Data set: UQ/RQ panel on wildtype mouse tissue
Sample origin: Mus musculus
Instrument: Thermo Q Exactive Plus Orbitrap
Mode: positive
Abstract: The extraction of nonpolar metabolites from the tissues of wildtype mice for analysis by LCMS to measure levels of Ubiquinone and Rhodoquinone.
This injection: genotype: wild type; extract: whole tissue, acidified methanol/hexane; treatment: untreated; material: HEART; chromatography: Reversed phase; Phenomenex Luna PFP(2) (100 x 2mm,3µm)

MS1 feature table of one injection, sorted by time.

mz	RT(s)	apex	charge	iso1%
857.666	444	1.9e4	-	-
965.731	444	1.5e4	-	-
707.474	444	1.5e4	-	-
774.575	444	1.2e4	-	-
790.573	444	1.1e4	-	-
905.634	444	2.1e4	-	-
931.676	444	2.0e4	-	-
943.721	444	2.0e4	1	45
619.429	444	1.8e4	-	-
889.663	444	1.4e4	-	-
747.532	444	1.3e4	-	-
832.635	444	1.2e4	-	-
814.657	444	1.2e4	-	-
660.494	445	1.6e4	-	-
929.839	445	1.5e4	-	-
967.718	445	1.3e4	-	-
951.757	445	1.3e4	-	-
928.861	445	2.3e4	-	-
689.519	445	1.3e4	-	-
661.498	446	1.3e4	-	-
966.739	447	1.5e4	-	-
942.274	447	1.3e4	1	63
731.548	447	1.3e4	-	-
879.611	447	2.5e4	1	57
652.444	447	2.4e4	-	-
941.748	447	2.1e4	-	-
886.697	447	1.8e4	-	-
647.472	447	1.7e4	-	-
707.483	447	1.4e4	-	-
811.571	447	1.1e4	-	-
652.449	448	2.4e4	-	-
835.579	448	2.4e4	-	-
621.443	448	2.4e4	-	-
904.843	448	1.8e4	-	-
931.690	448	1.5e4	-	-
901.727	448	1.4e4	-	-
651.452	448	2.3e4	-	-
653.451	448	1.9e4	-	-
710.516	448	1.2e4	-	-
796.541	449	1.4e4	-	-
929.267	449	1.3e4	1	66
919.734	450	2.8e4	-	-
699.401	450	1.6e4	-	-
951.691	450	1.4e4	-	-
730.563	450	1.3e4	-	-
786.606	450	1.2e4	-	-
953.706	450	1.1e4	-	-
803.604	450	1.1e4	-	-
942.764	450	1.7e4	-	-
933.698	450	1.4e4	-	-
744.581	450	1.1e4	-	-
647.479	451	1.5e4	-	-
683.436	451	1.4e4	-	-
928.743	451	1.3e4	-	-
639.410	451	1.3e4	-	-
704.515	451	1.3e4	-	-
864.630	451	1.2e4	-	-
667.463	452	1.3e4	-	-
629.497	453	1.1e4	-	-
688.520	453	1.8e4	-	-
943.718	453	1.6e4	1	65
743.436	453	1.3e4	-	-
621.437	454	2.5e4	-	-
905.620	454	2.2e4	-	-
931.678	454	2.0e4	-	-
951.683	454	1.8e4	-	-
929.721	454	1.6e4	-	-
788.617	454	1.3e4	-	-
702.533	454	1.3e4	-	-
707.474	454	1.3e4	-	-
748.547	454	1.3e4	-	-
953.716	454	1.2e4	-	-
770.620	454	1.1e4	-	-
809.570	454	1.1e4	-	-
666.461	455	1.6e4	-	-
945.733	455	1.3e4	-	-
774.449	456	2.0e4	-	-
832.643	456	1.1e4	-	-
732.551	456	1.6e4	-	-
967.686	456	1.5e4	-	-
837.591	456	1.5e4	-	-
814.645	456	1.5e4	-	-
908.662	456	1.4e4	-	-
842.677	456	1.1e4	-	-
787.600	456	1.1e4	-	-
753.513	457	1.4e4	-	-
934.700	458	2.1e4	-	-
677.481	458	1.8e4	-	-
892.702	458	1.8e4	-	-
918.717	458	1.6e4	-	-
928.703	458	1.6e4	-	-
731.423	458	1.1e4	-	-
619.427	458	1.6e4	-	-
788.607	459	1.4e4	-	-
889.647	459	1.3e4	-	-
879.602	460	2.5e4	-	-
905.631	460	2.4e4	-	-
610.600	460	2.2e4	-	-
914.732	460	2.1e4	-	-
868.705	460	2.1e4	-	-
940.747	460	1.7e4	-	-
887.710	460	1.6e4	-	-
928.717	460	1.4e4	-	-
840.674	460	1.4e4	-	-
865.673	460	1.3e4	1	85
639.410	460	1.2e4	-	-
792.565	460	1.2e4	-	-
839.644	460	1.2e4	-	-
727.467	460	1.1e4	-	-
967.678	460	1.3e4	-	-
945.722	460	1.3e4	1	95
817.594	460	1.1e4	-	-
733.550	461	1.1e4	-	-
886.704	462	2.2e4	-	-
927.707	462	1.8e4	-	-
753.517	462	1.2e4	-	-
751.517	462	1.2e4	-	-
802.595	462	1.1e4	-	-
732.558	463	1.2e4	-	-
950.651	463	1.1e4	-	-
693.466	463	1.7e4	-	-
814.656	463	1.4e4	-	-
701.413	463	1.3e4	-	-
889.660	463	1.3e4	-	-
843.684	463	1.2e4	-	-
611.605	463	1.1e4	-	-
673.506	463	1.1e4	-	-
918.703	464	1.7e4	-	-
880.610	464	1.6e4	-	-
645.511	464	1.3e4	-	-
774.578	464	1.1e4	-	-
858.670	465	1.6e4	-	-
810.553	465	1.5e4	-	-
882.650	465	1.3e4	-	-
638.605	466	2.8e4	1	45
697.656	466	2.0e4	1	27
776.575	466	1.3e4	-	-
792.578	466	1.1e4	-	-
944.712	466	1.1e4	-	-
669.622	467	1.9e4	-	-
705.512	467	1.1e4	-	-
908.678	468	2.1e4	-	-
605.530	468	1.8e4	-	-
775.578	468	1.5e4	-	-
862.602	468	1.2e4	-	-
832.642	468	1.2e4	-	-
859.690	468	1.1e4	-	-
753.504	469	1.5e4	-	-
666.640	470	2.7e4	-	-
649.440	470	2.3e4	-	-
951.684	470	1.7e4	-	-
677.476	470	1.6e4	-	-
929.712	470	1.2e4	-	-
796.539	470	1.2e4	-	-
726.464	470	1.1e4	-	-
751.530	471	1.2e4	-	-
656.526	472	1.1e4	-	-
868.702	473	2.1e4	-	-
642.504	473	1.6e4	-	-
945.729	473	1.3e4	-	-
886.706	474	2.1e4	-	-
881.641	474	1.9e4	-	-
819.594	474	1.7e4	-	-
810.569	474	1.2e4	-	-
931.676	474	1.9e4	-	-
841.681	474	1.8e4	-	-
882.662	474	1.8e4	-	-
941.727	474	1.6e4	-	-
840.671	474	1.5e4	-	-
839.644	474	1.4e4	-	-
949.655	475	1.4e4	-	-
929.696	475	1.2e4	-	-
791.549	475	1.6e4	-	-
951.672	475	1.5e4	-	-
934.711	475	1.4e4	-	-
647.466	475	1.3e4	-	-
785.582	475	1.1e4	-	-
902.690	475	1.1e4	-	-
658.515	476	1.6e4	-	-
810.555	476	1.4e4	-	-
677.485	476	1.3e4	-	-
899.696	476	1.2e4	-	-
732.556	476	1.2e4	-	-
901.676	476	1.1e4	-	-
792.576	477	1.4e4	1	73
811.580	477	1.3e4	-	-
925.698	477	1.7e4	1	72
751.521	477	1.4e4	-	-
732.543	477	1.3e4	1	68
842.674	477	1.3e4	-	-
642.512	478	1.6e4	-	-
887.715	478	1.5e4	-	-
707.479	478	1.3e4	-	-
727.460	478	1.2e4	-	-
793.593	478	1.2e4	-	-
787.589	479	1.2e4	-	-
610.612	479	2.3e4	-	-
819.601	479	1.7e4	1	54
899.749	479	1.6e4	-	-
951.688	479	1.5e4	-	-
